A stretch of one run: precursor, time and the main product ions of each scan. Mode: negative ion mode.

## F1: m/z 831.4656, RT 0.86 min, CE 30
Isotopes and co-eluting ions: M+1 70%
Top [above 50% of base peak]: 80.917, 275.198
High [15-50%]: 61.989, 78.919, 276.201, 277.212, 831.463
Mid [4-15%]: 273.183, 301.210, 302.217, 513.306, 749.528, 751.543, 751.561

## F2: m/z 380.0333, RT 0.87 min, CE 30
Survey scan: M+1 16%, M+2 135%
Top [above 50% of base peak]: 78.919
Mid [4-15%]: 130.013
Low [below 4%]: 61.988

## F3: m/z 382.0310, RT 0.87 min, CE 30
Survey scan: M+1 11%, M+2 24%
Top [above 50% of base peak]: 80.917
Low [below 4%]: 78.919

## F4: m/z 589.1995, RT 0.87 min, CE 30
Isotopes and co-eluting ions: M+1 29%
Top [above 50% of base peak]: 78.919

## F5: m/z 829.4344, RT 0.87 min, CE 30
Top [above 50% of base peak]: 275.204
High [15-50%]: 80.917
Mid [4-15%]: 78.920, 273.185, 276.205, 301.216, 511.284, 749.519, 755.571
Low [below 4%]: 61.989, 253.094, 277.208, 512.284, 779.586

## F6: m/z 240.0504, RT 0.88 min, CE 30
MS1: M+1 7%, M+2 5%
Top [above 50% of base peak]: 65.999
High [15-50%]: 80.918, 98.024
Low [below 4%]: 67.019, 85.030, 160.855, 224.030

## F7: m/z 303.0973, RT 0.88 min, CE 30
Top [above 50% of base peak]: 165.058, 249.080
High [15-50%]: 78.919, 80.918, 132.056, 143.024, 156.044, 158.062, 197.044, 202.090, 203.065, 212.033, 218.056, 231.068

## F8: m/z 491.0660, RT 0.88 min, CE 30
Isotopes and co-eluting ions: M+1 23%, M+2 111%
Top [above 50% of base peak]: 78.919

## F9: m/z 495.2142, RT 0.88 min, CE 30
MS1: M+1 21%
Top [above 50% of base peak]: 80.917
Mid [4-15%]: 78.919

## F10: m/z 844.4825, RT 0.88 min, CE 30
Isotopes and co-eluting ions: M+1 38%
Top [above 50% of base peak]: 750.542
Mid [4-15%]: 844.494
Low [below 4%]: 301.212

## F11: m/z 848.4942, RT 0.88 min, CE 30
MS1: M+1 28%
Top [above 50% of base peak]: 752.559
High [15-50%]: 754.572, 848.504
Mid [4-15%]: 78.919
Low [below 4%]: 303.235

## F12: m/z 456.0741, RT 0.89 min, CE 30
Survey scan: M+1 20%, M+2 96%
Top [above 50% of base peak]: 78.919, 126.056
Mid [4-15%]: 332.163
Low [below 4%]: 251.103

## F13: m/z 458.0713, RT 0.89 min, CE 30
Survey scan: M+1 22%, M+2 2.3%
Top [above 50% of base peak]: 80.917, 126.056
Mid [4-15%]: 332.163
Low [below 4%]: 78.919

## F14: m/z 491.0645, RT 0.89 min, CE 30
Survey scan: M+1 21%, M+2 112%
Top [above 50% of base peak]: 78.919

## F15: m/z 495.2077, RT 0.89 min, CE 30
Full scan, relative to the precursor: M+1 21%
Top [above 50% of base peak]: 80.917
Mid [4-15%]: 78.919

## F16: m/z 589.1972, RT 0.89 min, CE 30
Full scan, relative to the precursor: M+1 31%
Top [above 50% of base peak]: 78.919

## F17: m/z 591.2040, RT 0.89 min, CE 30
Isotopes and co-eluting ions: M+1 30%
Top [above 50% of base peak]: 78.919, 80.917

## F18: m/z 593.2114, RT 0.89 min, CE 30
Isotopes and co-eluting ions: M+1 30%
Top [above 50% of base peak]: 80.917
Mid [4-15%]: 78.919

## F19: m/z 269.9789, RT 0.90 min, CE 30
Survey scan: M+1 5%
Top [above 50% of base peak]: 80.918
Low [below 4%]: 78.920

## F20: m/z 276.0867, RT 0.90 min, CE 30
Top [above 50% of base peak]: 59.014, 78.919, 219.064

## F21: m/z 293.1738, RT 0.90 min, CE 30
Top [above 50% of base peak]: 275.162, 293.172
Mid [4-15%]: 78.920, 79.962, 80.916, 81.037, 220.148, 231.180, 249.180, 249.194
Low [below 4%]: 78.913

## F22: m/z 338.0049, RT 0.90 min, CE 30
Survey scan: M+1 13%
Top [above 50% of base peak]: 80.917

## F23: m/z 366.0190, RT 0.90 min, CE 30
Top [above 50% of base peak]: 348.261
High [15-50%]: 78.919
Mid [4-15%]: 347.259

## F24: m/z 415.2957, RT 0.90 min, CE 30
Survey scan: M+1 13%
Top [above 50% of base peak]: 78.919, 80.918, 327.207
High [15-50%]: 293.181, 294.177, 295.185, 321.238, 322.241, 323.252, 325.197, 326.205, 345.241, 347.251
Mid [4-15%]: 335.228

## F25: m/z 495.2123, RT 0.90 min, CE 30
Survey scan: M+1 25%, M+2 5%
Top [above 50% of base peak]: 80.917
Low [below 4%]: 78.919

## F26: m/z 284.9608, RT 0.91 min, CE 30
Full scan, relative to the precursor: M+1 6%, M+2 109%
Top [above 50% of base peak]: 78.919
Low [below 4%]: 80.917

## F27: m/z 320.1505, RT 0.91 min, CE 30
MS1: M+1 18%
Top [above 50% of base peak]: 78.920, 320.151
Mid [4-15%]: 66.000, 79.956, 98.024, 124.008, 129.018
Low [below 4%]: 61.988, 80.917, 142.086

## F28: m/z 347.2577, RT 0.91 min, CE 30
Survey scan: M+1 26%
Top [above 50% of base peak]: 163.148, 183.100, 329.244, 347.256
High [15-50%]: 80.918, 155.106, 285.261
Mid [4-15%]: 59.015, 139.114, 183.127, 191.147, 231.209, 303.267, 329.261

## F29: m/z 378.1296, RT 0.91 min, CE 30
Top [above 50% of base peak]: 142.049
Mid [4-15%]: 126.056
Low [below 4%]: 127.058, 179.873, 334.175

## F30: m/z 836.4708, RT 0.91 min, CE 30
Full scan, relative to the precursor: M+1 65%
Top [above 50% of base peak]: 740.519, 742.540
High [15-50%]: 740.493, 836.463
Mid [4-15%]: 80.917, 277.216, 742.498, 762.529
Low [below 4%]: 255.239, 738.239

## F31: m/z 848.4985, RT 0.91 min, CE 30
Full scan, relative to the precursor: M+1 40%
Top [above 50% of base peak]: 752.560
High [15-50%]: 754.575
Mid [4-15%]: 848.499
Low [below 4%]: 303.236

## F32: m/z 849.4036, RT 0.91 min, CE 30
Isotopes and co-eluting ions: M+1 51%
Top [above 50% of base peak]: 753.565
High [15-50%]: 755.579
Mid [4-15%]: 78.919, 80.916, 752.555

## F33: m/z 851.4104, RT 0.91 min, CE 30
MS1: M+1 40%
Top [above 50% of base peak]: 755.580
High [15-50%]: 80.918, 757.599
Mid [4-15%]: 754.560, 777.571
Low [below 4%]: 78.919, 305.245, 753.574, 755.654, 756.583

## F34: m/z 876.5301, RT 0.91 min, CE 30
Top [above 50% of base peak]: 780.593
Mid [4-15%]: 78.919, 80.918, 782.599
Low [below 4%]: 782.566

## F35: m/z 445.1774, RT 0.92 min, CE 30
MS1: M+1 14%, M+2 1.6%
Top [above 50% of base peak]: 80.917
Mid [4-15%]: 78.918
Low [below 4%]: 126.055

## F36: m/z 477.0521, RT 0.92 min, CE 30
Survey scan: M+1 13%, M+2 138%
Top [above 50% of base peak]: 78.919
Mid [4-15%]: 80.916, 283.263
Low [below 4%]: 284.262

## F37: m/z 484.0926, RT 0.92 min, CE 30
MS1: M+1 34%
Top [above 50% of base peak]: 80.916
High [15-50%]: 277.118
Mid [4-15%]: 78.918, 78.923, 147.065, 277.130
Low [below 4%]: 256.234

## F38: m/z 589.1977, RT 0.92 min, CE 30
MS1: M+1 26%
Top [above 50% of base peak]: 78.919
Mid [4-15%]: 555.284

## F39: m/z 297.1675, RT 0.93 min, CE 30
Top [above 50% of base peak]: 221.152, 251.242, 265.148
High [15-50%]: 61.988, 78.921, 80.916, 139.114, 247.132, 247.141, 253.171
Mid [4-15%]: 57.975, 59.015, 78.915, 219.137

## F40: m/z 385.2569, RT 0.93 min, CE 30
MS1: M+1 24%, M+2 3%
Top [above 50% of base peak]: 265.143, 297.168
High [15-50%]: 221.155, 293.214
Mid [4-15%]: 139.112, 169.124, 213.147, 237.149, 249.216, 253.179, 255.197, 317.212, 325.205, 335.224

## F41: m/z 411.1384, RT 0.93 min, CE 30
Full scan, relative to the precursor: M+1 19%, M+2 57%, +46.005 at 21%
Top [above 50% of base peak]: 78.920, 248.976, 275.062
High [15-50%]: 42.000, 80.918, 124.038, 149.095, 153.048, 156.063, 172.035, 231.085, 248.994, 273.086, 303.883

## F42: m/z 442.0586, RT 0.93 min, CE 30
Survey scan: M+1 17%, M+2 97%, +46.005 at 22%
Top [above 50% of base peak]: 78.918, 126.056
High [15-50%]: 80.917
Mid [4-15%]: 179.081
Low [below 4%]: 61.984, 206.994, 214.112

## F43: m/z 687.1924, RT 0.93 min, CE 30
Top [above 50% of base peak]: 561.242, 687.201
High [15-50%]: 80.918
Mid [4-15%]: 78.919, 563.251
Low [below 4%]: 563.231, 605.271

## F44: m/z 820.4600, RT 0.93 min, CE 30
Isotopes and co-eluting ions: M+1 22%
Top [above 50% of base peak]: 724.522, 726.540
High [15-50%]: 820.448
Mid [4-15%]: 746.558, 770.552
Low [below 4%]: 80.920, 275.201, 277.209, 687.196

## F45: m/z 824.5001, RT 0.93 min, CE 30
Top [above 50% of base peak]: 750.546
High [15-50%]: 730.576
Mid [4-15%]: 728.541, 728.572, 824.501
Low [below 4%]: 301.214

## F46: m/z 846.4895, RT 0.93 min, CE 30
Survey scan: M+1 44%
Top [above 50% of base peak]: 750.546, 752.560
High [15-50%]: 846.492
Low [below 4%]: 80.917

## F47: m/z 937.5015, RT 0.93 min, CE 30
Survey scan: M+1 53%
Top [above 50% of base peak]: 937.512
Low [below 4%]: 750.547, 752.570, 846.505

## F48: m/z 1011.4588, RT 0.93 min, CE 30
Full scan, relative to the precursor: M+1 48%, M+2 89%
Top [above 50% of base peak]: 1011.473
Mid [4-15%]: 78.919
Low [below 4%]: 80.918, 937.507, 937.530

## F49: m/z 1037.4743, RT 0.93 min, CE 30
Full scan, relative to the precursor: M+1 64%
Top [above 50% of base peak]: 1037.488
Mid [4-15%]: 78.919
Low [below 4%]: 80.916, 1011.409, 1011.505, 1034.143

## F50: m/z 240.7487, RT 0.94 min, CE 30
Top [above 50% of base peak]: 80.919
High [15-50%]: 78.921

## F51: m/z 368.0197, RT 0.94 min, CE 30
Top [above 50% of base peak]: 80.917
High [15-50%]: 78.919
Mid [4-15%]: 350.267
Low [below 4%]: 83.051

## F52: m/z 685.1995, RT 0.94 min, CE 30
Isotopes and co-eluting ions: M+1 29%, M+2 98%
Top [above 50% of base peak]: 561.250, 685.200
Mid [4-15%]: 78.918
Low [below 4%]: 559.454, 657.493

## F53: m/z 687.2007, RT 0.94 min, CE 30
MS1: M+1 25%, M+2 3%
Top [above 50% of base peak]: 561.249, 687.200
Mid [4-15%]: 80.917, 563.254

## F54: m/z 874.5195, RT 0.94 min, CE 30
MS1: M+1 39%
Top [above 50% of base peak]: 778.579, 780.587
High [15-50%]: 874.532
Low [below 4%]: 78.920, 331.265, 750.547, 780.701

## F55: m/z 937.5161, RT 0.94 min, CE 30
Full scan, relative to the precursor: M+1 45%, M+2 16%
Top [above 50% of base peak]: 937.516
Low [below 4%]: 778.582, 780.584, 874.538, 905.554

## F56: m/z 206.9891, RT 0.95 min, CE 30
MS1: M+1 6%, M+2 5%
Top [above 50% of base peak]: 44.016, 57.977, 69.010, 78.919
High [15-50%]: 42.000, 45.000, 59.015, 67.033, 79.962, 80.919
Mid [4-15%]: 72.995

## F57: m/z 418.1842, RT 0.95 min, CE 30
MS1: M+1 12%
Top [above 50% of base peak]: 80.918, 183.105
High [15-50%]: 66.000, 78.919, 109.030, 112.041, 139.041, 203.141, 205.124, 210.982, 213.135, 249.119, 277.156, 305.132

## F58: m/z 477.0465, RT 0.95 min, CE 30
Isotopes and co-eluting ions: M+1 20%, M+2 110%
Top [above 50% of base peak]: 78.919
High [15-50%]: 80.917
Mid [4-15%]: 283.254, 284.264

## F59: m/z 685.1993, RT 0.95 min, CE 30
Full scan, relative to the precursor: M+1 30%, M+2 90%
Top [above 50% of base peak]: 561.249, 685.206
Mid [4-15%]: 78.919, 605.281

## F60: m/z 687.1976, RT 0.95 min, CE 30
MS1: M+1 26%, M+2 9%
Top [above 50% of base peak]: 561.252, 687.208
Mid [4-15%]: 80.917
Low [below 4%]: 563.242, 563.259, 605.281

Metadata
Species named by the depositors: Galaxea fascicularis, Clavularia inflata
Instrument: ABI Sciex 6600 TripleTOF
Study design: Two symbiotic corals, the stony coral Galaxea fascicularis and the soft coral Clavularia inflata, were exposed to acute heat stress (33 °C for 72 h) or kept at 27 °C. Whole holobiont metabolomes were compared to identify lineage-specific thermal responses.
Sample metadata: material: whole coral holobiont; treatment: heat stress (33 °C); method: HILIC, negative mode; time: 72 h
Study: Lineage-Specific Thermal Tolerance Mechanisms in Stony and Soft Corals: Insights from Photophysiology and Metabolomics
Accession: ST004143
